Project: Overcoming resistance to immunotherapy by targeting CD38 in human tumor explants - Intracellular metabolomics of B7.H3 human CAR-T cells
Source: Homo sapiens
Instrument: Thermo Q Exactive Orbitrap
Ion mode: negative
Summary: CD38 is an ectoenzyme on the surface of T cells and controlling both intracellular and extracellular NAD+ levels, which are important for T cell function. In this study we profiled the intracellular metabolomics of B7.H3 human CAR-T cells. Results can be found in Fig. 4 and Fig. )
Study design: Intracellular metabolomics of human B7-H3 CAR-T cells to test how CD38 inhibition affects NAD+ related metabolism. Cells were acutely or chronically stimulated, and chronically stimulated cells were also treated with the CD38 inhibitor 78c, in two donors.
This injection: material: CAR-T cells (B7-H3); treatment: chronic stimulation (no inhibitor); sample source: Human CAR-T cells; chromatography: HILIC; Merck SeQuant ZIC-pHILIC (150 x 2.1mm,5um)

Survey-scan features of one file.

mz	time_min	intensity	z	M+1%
251.003	9.19	5.5e5	-	-
189.051	9.19	5.1e5	-	-
313.020	9.19	4.9e5	-	-
163.839	9.19	4.4e5	-	-
266.998	9.19	4.1e5	-	-
233.924	9.19	4.0e5	-	-
110.899	9.19	3.9e5	-	-
365.071	9.19	3.6e5	-	-
164.057	9.19	3.6e5	-	-
211.931	9.19	3.2e5	-	-
148.864	9.19	2.8e5	-	-
257.077	9.19	2.4e5	-	-
364.889	9.19	2.0e5	-	-
330.918	9.21	1.5e6	1	36
293.051	9.21	1.2e6	-	-
258.920	9.21	1.1e6	-	-
361.007	9.21	1.1e6	-	-
457.062	9.21	1.0e6	-	-
318.010	9.21	1.0e6	-	-
442.051	9.21	1.0e6	-	-
85.029	9.21	9.9e5	-	-
312.908	9.21	9.5e5	1	24
331.088	9.21	6.4e5	-	-
276.931	9.21	6.4e5	-	-
279.072	9.21	5.8e5	-	-
275.088	9.21	5.5e5	-	-
237.061	9.21	5.3e5	-	-
266.803	9.21	5.2e5	-	-
246.056	9.21	5.0e5	-	-
249.061	9.21	4.1e5	-	-
282.033	9.21	4.1e5	-	-
276.072	9.21	4.0e5	-	-
227.067	9.21	3.8e5	-	-
230.066	9.21	3.7e5	-	-
407.083	9.21	3.5e5	-	-
258.061	9.21	3.4e5	-	-
152.883	9.21	3.3e5	-	-
150.886	9.21	3.2e5	-	-
424.968	9.21	3.1e5	-	-
372.988	9.21	3.0e5	-	-
